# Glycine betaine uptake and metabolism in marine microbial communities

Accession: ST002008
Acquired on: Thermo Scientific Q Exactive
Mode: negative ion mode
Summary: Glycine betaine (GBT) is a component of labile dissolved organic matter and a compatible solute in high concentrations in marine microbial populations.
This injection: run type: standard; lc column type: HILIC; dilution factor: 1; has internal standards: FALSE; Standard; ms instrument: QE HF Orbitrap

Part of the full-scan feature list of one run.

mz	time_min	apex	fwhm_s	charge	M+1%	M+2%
145.0510	2.91	7.5e5	4	-	-	-
120.0556	2.91	5.0e5	11	-	-	-
131.0353	2.91	5.0e5	6	-	-	-
136.0506	2.91	4.4e5	19	-	-	-
81.0446	2.91	4.3e5	4	-	-	-
159.0668	2.91	3.1e5	5	-	-	-
186.0779	2.91	3.0e5	5	-	-	-
118.0400	2.91	2.8e5	9	-	-	-
157.0511	2.91	2.8e5	8	-	-	-
147.0667	2.91	2.8e5	7	-	-	-
162.0665	2.91	2.1e5	10	-	-	-
177.0774	2.91	1.6e5	6	-	-	-
96.0080	2.91	1.4e5	11	-	-	-
146.9651	2.91	1.2e5	11	-	-	-
116.0243	2.91	9.5e4	6	-	-	-
208.0610	2.93	1.0e5	12	-	-	-
157.0115	2.94	1.1e5	10	-	-	-
123.9010	2.96	1.2e5	14	-	-	-
172.9571	2.96	1.1e5	13	-	-	-
61.0173	2.99	6.3e5	9	-	-	-
68.0130	2.99	4.5e5	7	-	-	-
61.0269	2.99	3.5e5	25	-	-	-
325.1846	3.00	1.2e5	21	-	-	-
60.9570	3.04	2.4e5	12	-	-	-
89.0232	3.04	9.6e4	12	-	-	-
228.9317	3.10	1.8e5	69	-	-	-
74.9927	3.10	9.8e4	7	-	-	-
99.9246	3.15	1.4e5	40	-	-	-
239.1401	3.15	9.6e4	9	-	-	-
87.0188	3.15	9.0e4	4	-	-	-
60.8695	3.18	5.8e5	15	-	-	-
60.9794	3.18	3.2e5	32	-	-	-
61.0100	3.18	1.8e5	16	-	-	-
61.0173	3.21	5.7e5	9	-	-	-
60.9565	3.21	3.4e5	8	-	-	-
336.3275	3.21	1.6e5	12	-	-	-
60.9745	3.21	1.5e5	22	-	-	-
227.8759	3.23	2.5e5	29	-	-	-
76.9688	3.24	3.5e5	77	-	-	-
88.0028	3.26	1.5e5	86	-	-	-
68.0130	3.27	1.8e5	7	-	-	-
87.0076	3.27	1.4e5	20	-	-	-
97.0396	3.27	1.4e5	12	-	-	-
110.9746	3.29	3.6e5	20	-	-	-
117.0183	3.29	1.2e5	17	-	-	-
171.1020	3.29	9.8e4	14	-	-	-
560.8759	3.31	1.7e5	46	-	-	-
294.9041	3.31	8.7e4	5	-	-	-
311.1691	3.34	1.8e5	42	-	-	-
239.1399	3.34	1.4e5	12	-	-	-
82.9529	3.35	2.7e5	19	-	-	-
82.0399	3.37	7.7e5	9	-	-	-
111.0552	3.37	2.7e5	9	-	-	-
125.0346	3.38	1.9e5	31	-	-	-
148.0508	3.40	4.0e5	9	-	-	-
124.0506	3.40	2.0e5	14	-	-	-
80.0105	3.40	1.4e5	25	-	-	-
130.0400	3.41	8.8e5	6	-	-	-
171.0668	3.41	8.6e5	6	-	-	-
105.0447	3.41	8.5e5	5	-	-	-
131.0353	3.41	8.3e5	6	-	-	-
145.0511	3.41	8.2e5	5	-	-	-
121.0508	3.41	7.7e5	5	-	-	-
133.0510	3.41	7.0e5	7	-	-	-
118.0400	3.41	6.6e5	6	-	-	-
157.0512	3.41	6.4e5	6	-	-	-
147.0667	3.41	5.9e5	5	-	-	-
159.0668	3.41	5.7e5	6	-	-	-
134.0350	3.41	5.1e5	8	-	-	-
186.0780	3.41	4.9e5	5	-	-	-
163.0618	3.41	4.8e5	7	-	-	-
136.0506	3.41	4.5e5	7	-	-	-
150.0664	3.41	4.4e5	5	-	-	-
123.0553	3.41	4.4e5	6	-	-	-
92.0242	3.41	3.8e5	8	-	-	-
119.0603	3.41	2.9e5	8	-	-	-
173.0824	3.41	2.6e5	5	-	-	-
122.0348	3.41	2.6e5	7	-	-	-
110.0349	3.41	2.6e5	6	-	-	-
149.0459	3.41	1.9e5	7	-	-	-
107.0239	3.41	1.8e5	8	-	-	-
122.9665	3.41	9.7e4	20	-	-	-
134.8937	3.41	9.7e4	11	-	-	-
61.0018	3.45	8.5e5	7	-	-	-
60.8695	3.45	8.0e5	14	-	-	-
99.0188	3.45	1.1e5	15	-	-	-
128.0342	3.45	9.9e4	10	-	-	-
157.0115	3.46	1.2e5	4	-	-	-
325.1846	3.51	1.5e5	23	-	-	-
146.9650	3.51	9.7e4	11	-	-	-
172.9574	3.55	1.3e5	10	-	-	-
123.9010	3.55	8.4e4	15	-	-	-
60.9799	3.57	4.7e5	12	-	-	-
61.1146	3.59	8.1e5	25	-	-	-
94.0286	3.60	1.1e5	4	-	-	-
92.0242	3.62	8.6e5	4	-	-	-
148.0508	3.62	7.0e5	7	-	-	-
120.0556	3.62	6.0e5	5	-	-	-
111.0552	3.62	3.0e5	6	-	-	-
227.8749	3.62	2.0e5	14	-	-	-
96.9763	3.66	1.4e5	45	-	-	-
141.0004	3.66	1.3e5	9	-	-	-
239.1400	3.66	1.3e5	10	-	-	-
87.0188	3.66	9.5e4	13	-	-	-
61.9981	3.68	2.0e5	14	-	-	-
134.8938	3.68	9.1e4	4	-	-	-
188.9389	3.69	1.4e5	19	-	-	-
154.0866	3.71	1.6e5	45	-	-	-
214.0804	3.73	2.5e5	9	-	-	-
63.9995	3.73	1.5e5	7	-	-	-
145.0511	3.74	9.0e5	6	-	-	-
65.0133	3.74	8.3e5	5	-	-	-
92.0242	3.74	7.0e5	7	-	-	-
68.0130	3.74	5.8e5	7	-	-	-
82.0286	3.74	5.8e5	4	-	-	-
123.0553	3.74	4.8e5	8	-	-	-
81.0446	3.74	4.4e5	8	-	-	-
134.0351	3.74	4.4e5	7	-	-	-
110.0348	3.74	4.2e5	8	-	-	-
136.0506	3.74	3.8e5	7	-	-	-
147.0667	3.74	3.4e5	7	-	-	-
138.0663	3.74	3.4e5	6	-	-	-
95.0239	3.74	2.8e5	5	-	-	-
124.0506	3.74	2.7e5	7	-	-	-
100.9844	3.74	2.2e5	22	-	-	-
173.0825	3.74	1.8e5	9	-	-	-
149.0459	3.74	1.8e5	6	-	-	-
60.9743	3.74	1.6e5	20	-	-	-
111.0189	3.74	1.4e5	8	-	-	-
60.8695	3.76	6.2e5	7	-	-	-
120.0556	3.76	5.7e5	6	-	-	-
148.0508	3.76	5.5e5	7	-	-	-
121.0509	3.76	5.5e5	4	-	-	-
130.0401	3.76	5.5e5	7	-	-	-
105.0447	3.76	5.4e5	5	-	-	-
133.0510	3.76	4.4e5	7	-	-	-
157.0511	3.76	4.4e5	5	-	-	-
171.0669	3.76	4.3e5	8	-	-	-
131.0353	3.76	4.0e5	12	-	-	-
150.0664	3.76	3.6e5	7	-	-	-
159.0668	3.76	3.5e5	7	-	-	-
186.0781	3.76	3.4e5	6	-	-	-
61.0269	3.76	3.2e5	14	-	-	-
146.0715	3.76	2.8e5	7	-	-	-
175.0619	3.76	2.5e5	7	-	-	-
198.0781	3.76	2.4e5	7	-	-	-
162.0778	3.76	2.4e5	6	-	-	-
177.0776	3.76	2.4e5	7	-	-	-
213.0886	3.76	2.4e5	7	-	-	-
144.0558	3.76	2.2e5	7	-	-	-
162.0666	3.76	1.8e5	7	-	-	-
189.0775	3.76	1.7e5	7	-	-	-
200.0936	3.76	1.3e5	7	-	-	-
116.0243	3.76	1.2e5	5	-	-	-
239.1065	3.76	1.2e5	10	-	-	-
135.0667	3.76	1.2e5	7	-	-	-
162.9593	3.79	1.7e5	72	-	-	-
61.0270	3.80	3.0e5	38	-	-	-
80.0105	3.80	1.5e5	21	-	-	-
89.0232	3.82	9.1e4	21	-	-	-
227.2015	3.84	1.7e5	94	-	-	-
129.0547	3.84	1.1e5	14	-	-	-
60.9571	3.90	2.2e5	10	-	-	-
141.0003	3.91	1.3e5	16	-	-	-
65.0133	3.93	8.3e5	6	-	-	-
92.0242	3.93	8.0e5	6	-	-	-
82.0286	3.93	6.7e5	7	-	-	-
145.0510	3.93	6.7e5	6	-	-	-
120.0556	3.93	6.1e5	5	-	-	-
123.0553	3.93	5.7e5	8	-	-	-
68.0130	3.93	5.4e5	7	-	-	-
134.0350	3.93	5.4e5	7	-	-	-
133.0510	3.93	4.9e5	4	-	-	-
111.0552	3.93	3.9e5	7	-	-	-
99.0188	3.93	3.7e5	6	-	-	-
124.0506	3.93	3.6e5	7	-	-	-
115.0390	3.93	2.7e5	32	-	-	-
72.0079	3.93	1.5e5	22	-	-	-
316.7390	3.93	1.0e5	6	-	-	-
61.0045	3.96	2.2e5	28	-	-	-
63.9913	3.98	2.0e5	14	-	-	-
100.0393	3.98	1.4e5	49	-	-	-
107.0352	3.99	7.5e5	7	-	-	-
61.9981	4.01	1.7e5	15	-	-	-
96.9763	4.01	1.4e5	50	-	-	-
114.9351	4.07	6.9e5	8	-	-	-
157.0116	4.07	7.4e4	6	-	-	-
92.0494	4.08	1.7e5	57	-	-	-
154.0865	4.08	1.6e5	66	-	-	-
281.2489	4.10	1.1e5	20	-	-	-
336.3275	4.10	1.1e5	13	-	-	-
239.1400	4.13	1.5e5	8	-	-	-
132.0557	4.15	9.0e5	15	-	-	-
130.0401	4.15	4.1e5	4	-	-	-
118.0400	4.15	3.5e5	10	-	-	-
175.0619	4.15	2.1e5	13	-	-	-
144.0558	4.15	1.7e5	12	-	-	-
134.8937	4.15	8.4e4	21	-	-	-
73.0283	4.16	4.0e5	78	-	-	-
90.0086	4.16	1.7e5	10	-	-	-
61.0359	4.18	3.4e5	21	-	-	-
311.1690	4.18	1.9e5	103	-	-	-
111.0189	4.19	1.9e5	14	-	-	-
162.0665	4.19	1.6e5	16	-	-	-
172.0622	4.19	1.5e5	8	-	-	-
145.0510	4.21	5.8e5	12	-	-	-
131.0354	4.21	5.2e5	10	-	-	-
120.0557	4.21	4.9e5	7	-	-	-
171.0668	4.21	3.6e5	13	-	-	-
133.0510	4.21	3.2e5	7	-	-	-
157.0511	4.21	2.5e5	10	-	-	-
146.0715	4.21	2.0e5	11	-	-	-
189.0776	4.21	1.7e5	10	-	-	-
177.0775	4.21	1.7e5	13	-	-	-
63.9995	4.21	1.6e5	7	-	-	-
112.9845	4.21	1.5e5	31	-	-	-
60.9749	4.21	1.4e5	9	-	-	-
97.0396	4.21	1.2e5	10	-	-	-
159.0668	4.22	2.6e5	14	-	-	-
213.0732	4.22	1.6e5	8	-	-	-
137.0347	4.24	1.4e5	7	-	-	-
122.9665	4.24	7.3e4	7	-	-	-
60.9667	4.26	9.0e5	9	-	-	-
134.0350	4.26	3.8e5	15	-	-	-
173.0824	4.26	1.7e5	14	-	-	-
91.0290	4.27	8.8e5	10	-	-	-
65.0133	4.27	6.6e5	10	-	-	-
65.9972	4.27	3.5e5	8	-	-	-
138.0663	4.27	2.7e5	14	-	-	-
227.8697	4.29	2.2e5	80	-	-	-
560.8762	4.30	2.2e5	54	-	-	-
82.0399	4.32	8.9e5	13	-	-	-
92.0242	4.32	5.8e5	12	-	-	-
86.0236	4.32	5.7e5	4	-	-	-
82.0286	4.32	5.1e5	7	-	-	-
68.0130	4.32	4.7e5	13	-	-	-
148.0507	4.32	4.1e5	10	-	-	-
107.0433	4.32	4.1e5	16	-	-	-
163.0617	4.32	3.8e5	6	-	-	-
150.0664	4.32	3.5e5	16	-	-	-
110.0348	4.32	3.3e5	15	-	-	-
124.0506	4.32	3.1e5	14	-	-	-
114.0185	4.32	3.0e5	12	-	-	-
96.0080	4.32	1.4e5	13	-	-	-
102.0549	4.33	1.7e5	25	-	-	-
71.0126	4.35	7.8e5	34	-	-	-
239.1129	4.37	9.6e4	32	-	-	-
72.0079	4.40	1.5e5	57	-	-	-
188.9388	4.40	1.3e5	24	-	-	-
162.9593	4.41	1.5e5	13	-	-	-
99.9247	4.41	8.1e4	9	-	-	-
80.0105	4.44	1.6e5	34	-	-	-
87.0188	4.44	9.5e4	15	-	-	-
336.3274	4.46	1.4e5	15	-	-	-
120.0556	4.47	7.9e5	5	-	-	-
171.0668	4.47	7.1e5	7	-	-	-
130.0400	4.47	6.8e5	7	-	-	-
105.0447	4.47	6.3e5	5	-	-	-
118.0400	4.47	5.6e5	5	-	-	-
121.0509	4.47	5.2e5	6	-	-	-
133.0510	4.47	5.1e5	6	-	-	-
131.0353	4.47	5.0e5	6	-	-	-
157.0511	4.47	4.6e5	7	-	-	-
159.0668	4.47	4.2e5	4	-	-	-
134.0350	4.47	3.7e5	7	-	-	-
186.0779	4.47	3.6e5	8	-	-	-
198.0780	4.47	2.7e5	10	-	-	-
144.0558	4.47	2.5e5	10	-	-	-
173.0824	4.47	2.3e5	7	-	-	-
190.0729	4.47	2.1e5	5	-	-	-
162.0665	4.47	2.1e5	4	-	-	-
213.0883	4.47	1.9e5	5	-	-	-
214.0806	4.47	1.8e5	15	-	-	-
162.0776	4.47	1.7e5	9	-	-	-
185.0825	4.47	1.5e5	5	-	-	-
158.0716	4.47	1.3e5	5	-	-	-
145.0511	4.49	7.9e5	6	-	-	-
61.0030	4.49	4.6e5	6	-	-	-
146.0715	4.49	1.9e5	6	-	-	-
239.1065	4.49	1.1e5	69	-	-	-
281.2487	4.49	8.7e4	7	-	-	-
82.0398	4.51	9.1e5	4	-	-	-
123.0553	4.51	5.3e5	6	-	-	-
136.0506	4.51	4.6e5	6	-	-	-
147.0666	4.51	3.2e5	7	-	-	-
110.0348	4.51	3.2e5	19	-	-	-
96.0555	4.51	2.8e5	7	-	-	-
107.0240	4.51	2.8e5	5	-	-	-
122.0348	4.51	2.5e5	5	-	-	-
189.0776	4.51	2.3e5	9	-	-	-
135.0666	4.51	2.3e5	21	-	-	-
175.0619	4.51	2.2e5	7	-	-	-
108.0556	4.51	2.0e5	5	-	-	-
121.0397	4.51	1.2e5	8	-	-	-
61.0173	4.54	7.5e5	8	-	-	-
60.8695	4.54	6.4e5	5	-	-	-
325.1845	4.54	1.9e5	31	-	-	-
87.0439	4.55	3.9e5	74	-	-	-
60.9840	4.57	8.2e5	7	-	-	-
256.2364	4.57	3.8e5	188	-	-	-
141.0004	4.58	1.4e5	17	-	-	-
177.0772	4.61	1.8e5	15	-	-	-
92.0494	4.61	1.4e5	16	-	-	-
111.0189	4.61	1.2e5	6	-	-	-
113.0346	4.61	1.1e5	7	-	-	-
114.9351	4.63	7.4e5	28	-	-	-
239.1400	4.63	1.4e5	51	-	-	-
122.0349	4.65	1.9e5	14	-	-	-
88.0028	4.65	1.5e5	17	-	-	-
138.0187	4.65	1.4e5	28	-	-	-
194.9054	4.66	3.4e5	62	-	-	-
61.0268	4.66	2.8e5	28	-	-	-
162.9593	4.66	2.6e5	11	-	-	-
228.9317	4.66	1.3e5	10	-	-	-
157.0511	4.69	2.9e5	8	-	-	-
162.0666	4.69	2.2e5	10	-	-	-
124.0506	4.69	1.6e5	14	-	-	-
129.0911	4.71	2.0e5	93	-	-	-
79.9561	4.71	1.2e5	8	-	-	-
249.9702	4.72	4.1e5	217	-	-	-
61.0087	4.72	2.1e5	16	-	-	-
132.0557	4.74	8.9e5	15	-	-	-
146.0715	4.74	1.8e5	8	-	-	-
198.0779	4.74	1.6e5	8	-	-	-
108.0555	4.74	1.3e5	9	-	-	-
173.0824	4.74	1.0e5	8	-	-	-
128.0342	4.75	8.7e4	6	-	-	-
63.9995	4.77	1.8e5	19	-	-	-
61.0174	4.79	7.4e5	14	-	-	-
60.8695	4.79	6.1e5	15	-	-	-
100.0393	4.79	1.1e5	19	-	-	-
76.9688	4.80	4.6e5	218	-	-	-
61.0268	4.80	3.1e5	22	-	-	-
95.9830	4.80	1.9e5	37	-	-	-
183.9738	4.85	6.4e5	25	-	-	-
137.9396	4.85	2.2e5	125	-	-	-
61.9983	4.88	2.3e5	7	-	-	-
123.9009	4.90	7.6e4	7	-	-	-
61.0020	4.91	4.5e5	10	-	-	-
227.2015	4.91	1.8e5	11	-	-	-
91.0290	4.93	9.1e5	6	-	-	-
65.0133	4.93	7.4e5	5	-	-	-
145.0510	4.93	7.4e5	9	-	-	-
92.0242	4.93	6.1e5	6	-	-	-
68.0130	4.93	4.6e5	7	-	-	-
111.0552	4.93	4.4e5	5	-	-	-
133.0510	4.93	4.0e5	14	-	-	-
123.0554	4.93	3.4e5	6	-	-	-
110.0348	4.93	3.4e5	5	-	-	-
131.0353	4.93	3.3e5	13	-	-	-
99.0188	4.93	3.2e5	5	-	-	-
60.9566	4.93	3.2e5	57	-	-	-
150.0664	4.93	3.1e5	8	-	-	-
138.0663	4.93	2.2e5	8	-	-	-
165.0774	4.93	1.3e5	7	-	-	-
161.0458	4.94	1.2e5	8	-	-	-
214.0802	4.97	1.8e5	23	-	-	-
74.9895	4.99	2.1e5	18	-	-	-
91.0290	5.02	8.3e5	7	-	-	-
132.0557	5.02	7.5e5	10	-	-	-
121.0509	5.02	4.2e5	8	-	-	-
130.0401	5.02	4.0e5	8	-	-	-
163.0617	5.02	3.8e5	9	-	-	-
147.0667	5.02	3.5e5	12	-	-	-
171.0668	5.02	3.2e5	14	-	-	-
135.0666	5.02	2.1e5	7	-	-	-
146.0715	5.02	1.2e5	11	-	-	-
65.0133	5.04	6.6e5	10	-	-	-
175.0618	5.04	1.9e5	12	-	-	-
96.9763	5.04	1.1e5	7	-	-	-
61.0015	5.05	8.2e5	5	-	-	-
61.0430	5.07	1.3e5	13	-	-	-
82.0398	5.08	9.0e5	8	-	-	-
92.0242	5.08	6.5e5	4	-	-	-
82.0286	5.08	5.2e5	9	-	-	-
65.9972	5.08	2.9e5	10	-	-	-
114.0185	5.08	2.3e5	11	-	-	-
108.0556	5.08	2.1e5	10	-	-	-
172.9573	5.08	1.9e5	19	-	-	-
92.0494	5.08	1.5e5	9	-	-	-
146.9650	5.08	1.1e5	9	-	-	-
114.9351	5.11	7.4e5	14	-	-	-
117.0186	5.13	9.9e4	5	-	-	-
60.8695	5.15	6.6e5	22	-	-	-
60.9738	5.15	1.8e5	40	-	-	-
89.0232	5.16	8.3e5	46	-	-	-
115.0753	5.16	5.0e5	81	-	-	-
227.8672	5.16	2.1e5	14	-	-	-
138.0187	5.16	1.4e5	15	-	-	-
281.2487	5.16	1.3e5	39	-	-	-
134.0350	5.18	4.0e5	7	-	-	-
171.0668	5.18	3.6e5	4	-	-	-
157.0511	5.18	3.2e5	18	-	-	-
186.0780	5.18	1.8e5	4	-	-	-
88.0028	5.18	1.4e5	7	-	-	-
61.0043	5.22	3.4e5	21	-	-	-
61.0270	5.22	2.6e5	11	-	-	-
61.0081	5.22	1.6e5	18	-	-	-
61.0368	5.22	1.5e5	10	-	-	-
112.9845	5.24	1.8e5	51	-	-	-
